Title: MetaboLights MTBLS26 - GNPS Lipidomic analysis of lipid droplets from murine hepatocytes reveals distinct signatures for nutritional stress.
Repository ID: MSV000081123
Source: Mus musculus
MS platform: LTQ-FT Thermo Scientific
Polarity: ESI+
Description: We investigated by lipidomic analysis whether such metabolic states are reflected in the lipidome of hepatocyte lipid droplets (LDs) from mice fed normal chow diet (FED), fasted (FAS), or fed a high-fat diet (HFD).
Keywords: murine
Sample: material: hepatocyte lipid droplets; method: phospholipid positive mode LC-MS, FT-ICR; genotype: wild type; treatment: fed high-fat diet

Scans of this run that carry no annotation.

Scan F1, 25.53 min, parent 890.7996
**big peaks, >25%** 591.423,590.513,873.535,604.636,592.103
**mid-size peaks, 5-25%** 589.438,593.458,575.631,408.093,634.585,603.675,615.232,855.947,586.682

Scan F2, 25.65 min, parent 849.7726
**big peaks, >25%** 578.540,576.338,575.419,550.415,549.354,577.535,548.847
**mid-size peaks, 5-25%** 551.380,576.859,832.835,552.397
**small peaks, <5%** 263.314,603.548,313.174

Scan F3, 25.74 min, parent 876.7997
**big peaks, >25%** 577.457,603.441
**mid-size peaks, 5-25%** 859.549

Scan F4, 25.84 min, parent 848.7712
**big peaks, >25%** 575.445,577.416,549.452
**mid-size peaks, 5-25%** 551.526,831.653,603.464

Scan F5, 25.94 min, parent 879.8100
**big peaks, >25%** 579.483,605.446,580.432,578.431,862.577,606.401
**mid-size peaks, 5-25%** 577.592,604.470,623.486,597.510
**small peaks, <5%** 603.429

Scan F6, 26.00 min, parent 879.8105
**big peaks, >25%** 579.484,580.488,578.535,605.430,606.474,604.466
**mid-size peaks, 5-25%** 862.675,577.439,862.071,603.392
**small peaks, <5%** 844.628,599.412,623.352

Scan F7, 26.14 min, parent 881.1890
**big peaks, >25%** 599.422,625.525,580.520,579.491,581.545,606.572,578.546,605.471,607.439,863.670,603.323
**mid-size peaks, 5-25%** 577.375,604.306,597.410

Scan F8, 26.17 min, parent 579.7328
**big peaks, >25%** 266.184,265.161,267.147,240.119
**mid-size peaks, 5-25%** 248.221,239.121,135.103,505.324,149.191,323.244,314.193,247.226,321.265,241.169

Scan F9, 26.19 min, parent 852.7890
**big peaks, >25%** 579.421,578.465,553.444,552.453
**mid-size peaks, 5-25%** 577.410,835.522,551.308
**small peaks, <5%** 551.950

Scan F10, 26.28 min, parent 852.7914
**big peaks, >25%** 579.480,578.477,553.519,552.393
**mid-size peaks, 5-25%** 577.538,835.602,551.406

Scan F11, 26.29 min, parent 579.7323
**big peaks, >25%** 266.194,265.184,267.194,239.092,248.178,314.203
**mid-size peaks, 5-25%** 240.076,505.523,315.333,247.242,323.174,249.259,322.267,149.139

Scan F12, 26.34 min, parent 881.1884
**big peaks, >25%** 625.460,599.510,579.457,580.419,606.455,605.510,581.637,607.440,577.523,578.446,863.708
**mid-size peaks, 5-25%** 603.575,604.416,581.104

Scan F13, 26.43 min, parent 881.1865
**big peaks, >25%** 580.396,625.467,599.488,603.418,577.425,606.437,579.370,581.505,578.414,605.466,863.515
**mid-size peaks, 5-25%** 607.548,624.923,604.556

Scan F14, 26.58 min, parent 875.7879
**big peaks, >25%** 858.586,576.317,601.337,602.449
**mid-size peaks, 5-25%** 604.427,578.366,575.596,577.442,603.577
**small peaks, <5%** 327.182

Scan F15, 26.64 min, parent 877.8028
**big peaks, >25%** 578.447,577.482,604.434,603.461,860.563

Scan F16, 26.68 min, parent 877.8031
**big peaks, >25%** 578.461,577.465,604.476,603.471,860.542
**small peaks, <5%** 859.522

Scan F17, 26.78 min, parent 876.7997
**big peaks, >25%** 577.445,603.446,859.525

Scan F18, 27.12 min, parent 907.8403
**big peaks, >25%** 607.474,606.477,625.448,579.440,605.451,608.572,633.567,634.463,580.514,578.570,632.614,603.540
**mid-size peaks, 5-25%** 577.494,890.510

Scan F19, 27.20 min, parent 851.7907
**big peaks, >25%** 578.403,577.454,552.480
**mid-size peaks, 5-25%** 551.489,834.673

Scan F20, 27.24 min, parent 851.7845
**big peaks, >25%** 578.426,577.399,552.518
**mid-size peaks, 5-25%** 551.466,834.325,580.363,550.365,834.899
**small peaks, <5%** 595.768

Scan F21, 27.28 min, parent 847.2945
**big peaks, >25%** 575.515,573.497,549.389,829.804,601.547
**mid-size peaks, 5-25%** 550.078,547.562,811.850,574.468,829.169,261.300
**small peaks, <5%** 577.682

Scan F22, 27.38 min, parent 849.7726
**big peaks, >25%** 576.479,578.578,575.391,550.469
**mid-size peaks, 5-25%** 549.631,577.495,832.687,552.421,603.365,549.041,551.362
**small peaks, <5%** 314.190

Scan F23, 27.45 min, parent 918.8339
**big peaks, >25%** 619.624,603.467,645.514
**mid-size peaks, 5-25%** 621.569,591.411,631.716,901.474,648.351,577.711,659.777
**small peaks, <5%** 575.498

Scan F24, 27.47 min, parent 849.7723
**big peaks, >25%** 576.435,578.497,575.388,550.490,549.416,577.539
**mid-size peaks, 5-25%** 832.576,551.430,552.552,604.485

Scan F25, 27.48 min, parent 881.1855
**big peaks, >25%** 579.448,607.433,606.504,578.454,581.472,580.476
**mid-size peaks, 5-25%** 577.421,605.457,863.551,599.429,625.472,597.467
**small peaks, <5%** 598.370,624.411

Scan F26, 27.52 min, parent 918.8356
**big peaks, >25%** 619.513,591.611,577.614,901.609,603.528,589.563
**mid-size peaks, 5-25%** 645.721,631.669,605.721,590.596,617.859

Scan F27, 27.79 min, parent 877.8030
**big peaks, >25%** 578.483,577.472,604.442,603.475
**mid-size peaks, 5-25%** 860.642,859.916
**small peaks, <5%** 576.507

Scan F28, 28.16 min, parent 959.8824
**big peaks, >25%** 660.612,942.595,604.521,659.591,659.021,632.523,338.131,677.385
**mid-size peaks, 5-25%** 397.367,630.676,602.415,688.674,603.225,662.444

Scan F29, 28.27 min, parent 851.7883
**big peaks, >25%** 578.408,551.469,552.279
**mid-size peaks, 5-25%** 834.579,552.832,577.538,580.429,597.400,579.457

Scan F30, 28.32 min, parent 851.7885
**big peaks, >25%** 578.509,577.432,551.549
**mid-size peaks, 5-25%** 595.562,549.266,576.576
**small peaks, <5%** 568.989

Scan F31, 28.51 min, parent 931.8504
**big peaks, >25%** 914.665,632.528,631.560,649.591,603.719
**mid-size peaks, 5-25%** 604.637,599.529,602.541,675.647,630.439,629.302,605.615,341.406,577.676

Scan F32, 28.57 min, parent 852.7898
**big peaks, >25%** 579.469,578.410,553.491,552.518,577.475
**mid-size peaks, 5-25%** 551.545,835.595
**small peaks, <5%** 574.694

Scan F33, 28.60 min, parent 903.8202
**big peaks, >25%** 604.417,603.458,886.667
**mid-size peaks, 5-25%** 602.369,630.657,629.607
**small peaks, <5%** 621.441,599.532,868.609,576.643,578.282

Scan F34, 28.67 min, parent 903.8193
**big peaks, >25%** 604.478,603.487,886.587
**mid-size peaks, 5-25%** 630.659,578.445,602.544,647.467,629.767,869.054
**small peaks, <5%** 577.159,579.204,868.427,576.564

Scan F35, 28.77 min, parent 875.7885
**big peaks, >25%** 858.662,576.611,602.516,601.524,577.865
**mid-size peaks, 5-25%** 578.594,575.554,604.600,714.956,686.783
**small peaks, <5%** 840.508

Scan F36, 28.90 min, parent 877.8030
**big peaks, >25%** 578.444,577.472,604.475,603.519
**mid-size peaks, 5-25%** 860.563

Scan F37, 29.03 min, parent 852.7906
**big peaks, >25%** 579.449,578.443,552.460,553.433
**mid-size peaks, 5-25%** 577.443,551.468,835.340

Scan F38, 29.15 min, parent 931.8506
**big peaks, >25%** 675.515,632.563,649.554,601.535,627.312,630.556,631.408,914.983,556.378,604.469,603.508,914.092
**mid-size peaks, 5-25%** 627.953,897.143

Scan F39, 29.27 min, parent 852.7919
**big peaks, >25%** 579.450,578.463,577.489
**mid-size peaks, 5-25%** 552.390,553.561,551.456,835.604
**small peaks, <5%** 580.546

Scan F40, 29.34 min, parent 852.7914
**big peaks, >25%** 579.458,578.488,552.543,553.524,577.554
**mid-size peaks, 5-25%** 551.369,835.390,551.899
**small peaks, <5%** 580.665

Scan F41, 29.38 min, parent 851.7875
**big peaks, >25%** 578.439,577.394,552.412,551.423
**mid-size peaks, 5-25%** 834.650
**small peaks, <5%** 834.078

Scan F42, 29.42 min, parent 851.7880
**big peaks, >25%** 578.442,577.431,552.435
**mid-size peaks, 5-25%** 551.368,834.457

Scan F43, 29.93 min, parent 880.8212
**big peaks, >25%** 579.431,607.510,578.445,581.410,606.533,580.329,863.540
**mid-size peaks, 5-25%** 605.555,577.452,551.481,552.528
**small peaks, <5%** 598.468,624.322,604.560

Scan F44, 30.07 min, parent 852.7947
**big peaks, >25%** 579.461,578.448
**mid-size peaks, 5-25%** 551.398,552.404,577.345,553.478,835.750

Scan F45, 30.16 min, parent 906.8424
**big peaks, >25%** 607.497,633.419,577.427,605.464,606.468,889.724,579.436,632.424
**mid-size peaks, 5-25%** 578.551,604.482,576.513,631.486,603.619
**small peaks, <5%** 635.509

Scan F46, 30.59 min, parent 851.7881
**big peaks, >25%** 578.603,577.477,552.427
**mid-size peaks, 5-25%** 585.661
**small peaks, <5%** 605.315

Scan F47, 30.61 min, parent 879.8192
**big peaks, >25%** 606.462,578.473,605.460,580.446,577.479,579.502
**mid-size peaks, 5-25%** 862.569,604.471
**small peaks, <5%** 552.463,861.493

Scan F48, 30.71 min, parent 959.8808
**big peaks, >25%** 660.500,604.459,942.685,632.587,659.450,603.432
**mid-size peaks, 5-25%** 631.720,677.641,662.834
**small peaks, <5%** 631.190,602.079,630.509,924.557,602.634

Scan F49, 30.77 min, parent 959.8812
**big peaks, >25%** 660.596,942.679,659.332,632.509,604.583
**mid-size peaks, 5-25%** 631.599,675.633,601.782,603.369,943.466,662.736,635.363
**small peaks, <5%** 602.560,925.037

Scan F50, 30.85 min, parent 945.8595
**big peaks, >25%** 928.769,646.601,928.017
**mid-size peaks, 5-25%** 903.266,901.545,601.602,632.777,910.768,647.636,602.455,645.364
**small peaks, <5%** 358.273,658.636

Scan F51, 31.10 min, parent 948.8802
**big peaks, >25%** 675.481,577.680,931.807,880.807,649.747
**mid-size peaks, 5-25%** 600.501,647.520,676.146,601.680,591.685,603.589,730.636,689.364,880.000

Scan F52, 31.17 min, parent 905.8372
**big peaks, >25%** 606.608,605.507,632.514,604.569,578.566,888.994,888.407
**mid-size peaks, 5-25%** 577.622,631.459,603.424,604.037,576.623,630.730
**small peaks, <5%** 703.776

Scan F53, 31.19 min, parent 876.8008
**big peaks, >25%** 577.451,603.421,859.593
**mid-size peaks, 5-25%** 576.494,602.426,579.476,575.414
**small peaks, <5%** 841.770,578.545,859.063

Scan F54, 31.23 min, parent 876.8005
**big peaks, >25%** 577.419,603.439,859.574
**mid-size peaks, 5-25%** 579.563,576.500,602.516,578.436,575.525

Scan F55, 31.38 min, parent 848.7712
**big peaks, >25%** 575.419,577.398,549.388,551.426
**mid-size peaks, 5-25%** 831.470,603.495,574.365
**small peaks, <5%** 576.437

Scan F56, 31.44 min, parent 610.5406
**big peaks, >25%** 354.983,575.451,313.201
**mid-size peaks, 5-25%** 593.207,337.303,267.092,577.006,339.326,371.114,281.039

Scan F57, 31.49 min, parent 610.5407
**big peaks, >25%** 354.978,575.419,313.300
**mid-size peaks, 5-25%** 593.388,371.057,311.240,337.234,592.650,281.056,339.272
**small peaks, <5%** 221.129,267.024

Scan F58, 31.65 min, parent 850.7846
**big peaks, >25%** 577.431,551.440
**mid-size peaks, 5-25%** 576.445,833.539,550.384,552.383,578.449,575.459
**small peaks, <5%** 579.429,553.501,549.451

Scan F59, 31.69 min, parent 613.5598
**big peaks, >25%** 596.393,357.052,358.102,356.052,578.572,339.386,340.278,544.668,314.249,313.228
**mid-size peaks, 5-25%** 545.879,494.324,452.803,277.205

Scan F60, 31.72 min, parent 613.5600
**big peaks, >25%** 358.111,578.531,356.068,313.150,544.692,340.357,357.065,595.904,339.354
**mid-size peaks, 5-25%** 596.485,355.075,314.326,342.320,284.160

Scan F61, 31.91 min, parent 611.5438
**big peaks, >25%** 356.108,355.125
**mid-size peaks, 5-25%** 576.503,268.070,371.925,221.104,267.040,282.098
**small peaks, <5%** 313.172,337.364,222.201,314.346

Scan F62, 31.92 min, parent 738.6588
**big peaks, >25%** 465.325,577.408,439.277
**mid-size peaks, 5-25%** 467.324,721.552
**small peaks, <5%** 440.300,464.412,549.539,493.336

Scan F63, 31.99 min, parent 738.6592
**big peaks, >25%** 465.295,577.418,439.307
**mid-size peaks, 5-25%** 467.430,721.497,549.455
**small peaks, <5%** 493.334

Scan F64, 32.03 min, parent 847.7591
**big peaks, >25%** 576.419,830.622,574.436,550.517,575.475,573.426,548.393
**mid-size peaks, 5-25%** 602.525,549.360,812.715,601.565,578.575,547.527,830.052

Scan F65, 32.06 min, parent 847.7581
**big peaks, >25%** 576.420,574.483,830.451,575.411,573.541,550.396,602.477,548.359
**mid-size peaks, 5-25%** 549.403,547.397,830.982,578.528,812.598,601.445

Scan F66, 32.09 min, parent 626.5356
**big peaks, >25%** 465.341
**mid-size peaks, 5-25%** 327.142,609.307

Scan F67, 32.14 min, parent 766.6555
**big peaks, >25%** 493.303,467.362,577.410
**mid-size peaks, 5-25%** 465.363,466.404,749.385,492.363
**small peaks, <5%** 731.456,468.472,605.574

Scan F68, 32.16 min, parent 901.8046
**big peaks, >25%** 602.452,884.574,601.420,604.518
**mid-size peaks, 5-25%** 866.632,603.617,599.305
**small peaks, <5%** 270.996,628.315,578.627,339.275

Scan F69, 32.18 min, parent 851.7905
**big peaks, >25%** 578.463,577.460,552.524
**mid-size peaks, 5-25%** 551.439,834.662
**small peaks, <5%** 580.555

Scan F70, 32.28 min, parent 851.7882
**big peaks, >25%** 578.458,577.493,552.509
**mid-size peaks, 5-25%** 551.400,834.522,580.434

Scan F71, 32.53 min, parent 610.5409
**big peaks, >25%** 355.002
**mid-size peaks, 5-25%** 575.488,313.331,593.447,281.088,267.047,337.304,339.329
**small peaks, <5%** 370.955,592.560,415.218

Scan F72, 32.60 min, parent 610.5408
**big peaks, >25%** 354.951
**mid-size peaks, 5-25%** 575.434,313.171,281.090,593.237,337.298,221.125,267.073
**small peaks, <5%** 370.918,592.112,297.155

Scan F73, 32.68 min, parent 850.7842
**big peaks, >25%** 577.395,551.453
**mid-size peaks, 5-25%** 833.463,576.471,578.403,579.408,550.536
**small peaks, <5%** 552.520,575.475

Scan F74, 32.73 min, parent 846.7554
**big peaks, >25%** 575.436,573.386,829.520,549.370,547.416
**mid-size peaks, 5-25%** 601.388,577.426
**small peaks, <5%** 811.701,551.544

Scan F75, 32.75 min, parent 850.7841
**big peaks, >25%** 577.443,551.372
**mid-size peaks, 5-25%** 576.502,833.491,579.559,550.450,578.475
**small peaks, <5%** 575.560,552.441,553.507

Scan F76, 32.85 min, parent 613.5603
**big peaks, >25%** 578.414,358.010,596.170,356.137,314.241,357.058,313.309,339.179,340.234
**mid-size peaks, 5-25%** 544.812,342.018,595.086,269.135,466.695

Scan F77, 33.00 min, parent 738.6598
**big peaks, >25%** 465.293,577.460,439.296
**mid-size peaks, 5-25%** 467.417,721.524,549.497
**small peaks, <5%** 464.284

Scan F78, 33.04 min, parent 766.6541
**big peaks, >25%** 493.273,467.288,577.415
**mid-size peaks, 5-25%** 749.401,605.551,465.384
**small peaks, <5%** 495.398,466.299

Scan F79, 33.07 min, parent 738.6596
**big peaks, >25%** 465.285,577.416,439.288
**mid-size peaks, 5-25%** 467.300,721.442
**small peaks, <5%** 549.378,493.401

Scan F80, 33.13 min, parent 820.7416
**big peaks, >25%** 549.377,547.399,575.381,523.390,521.358,577.429,803.546
**mid-size peaks, 5-25%** 546.862,603.467,493.289
**small peaks, <5%** 551.372

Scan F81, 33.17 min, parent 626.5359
**big peaks, >25%** 465.314,327.129
**mid-size peaks, 5-25%** 609.090,609.650
**small peaks, <5%** 355.285

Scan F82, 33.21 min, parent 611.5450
**big peaks, >25%** 356.045,355.015
**mid-size peaks, 5-25%** 576.474,267.104,314.186,593.792,221.173,268.073
**small peaks, <5%** 280.988,357.042

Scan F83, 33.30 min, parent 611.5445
**big peaks, >25%** 356.124,355.006
**mid-size peaks, 5-25%** 267.064,576.449,281.103,282.034
**small peaks, <5%** 593.696,221.138,339.169,371.987,370.834,222.217

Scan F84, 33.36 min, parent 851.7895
**big peaks, >25%** 578.434,577.403,552.407
**mid-size peaks, 5-25%** 551.424,834.440
**small peaks, <5%** 579.619

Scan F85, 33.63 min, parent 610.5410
**big peaks, >25%** 354.982
**mid-size peaks, 5-25%** 575.523,313.188,593.272,281.013,221.163,337.314,267.027
**small peaks, <5%** 370.891,339.268

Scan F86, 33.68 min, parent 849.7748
**big peaks, >25%** 576.453,575.479,550.452,578.419,577.415,549.374
**mid-size peaks, 5-25%** 552.514,832.471,551.460,604.540
**small peaks, <5%** 814.765

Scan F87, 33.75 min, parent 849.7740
**big peaks, >25%** 576.421,578.395,575.366,550.457,577.471,552.446
**mid-size peaks, 5-25%** 549.478,832.565,551.462,604.476
**small peaks, <5%** 603.549

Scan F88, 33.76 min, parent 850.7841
**big peaks, >25%** 577.420,551.453
**mid-size peaks, 5-25%** 576.499,833.705,579.581,578.411,575.482
**small peaks, <5%** 550.377,552.530,549.442

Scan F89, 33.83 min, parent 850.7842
**big peaks, >25%** 577.441,551.421
**mid-size peaks, 5-25%** 576.426,833.456,579.542,550.406,578.452
**small peaks, <5%** 552.476,549.371

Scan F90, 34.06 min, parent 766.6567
**big peaks, >25%** 493.279,467.296,577.389
**mid-size peaks, 5-25%** 492.307,466.365,465.344,605.587,749.170

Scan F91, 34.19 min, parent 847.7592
**big peaks, >25%** 576.368,830.572,574.419,575.412,550.567,573.379
**mid-size peaks, 5-25%** 602.489,548.491,547.412,549.472,601.606,578.612,812.613
**small peaks, <5%** 577.663
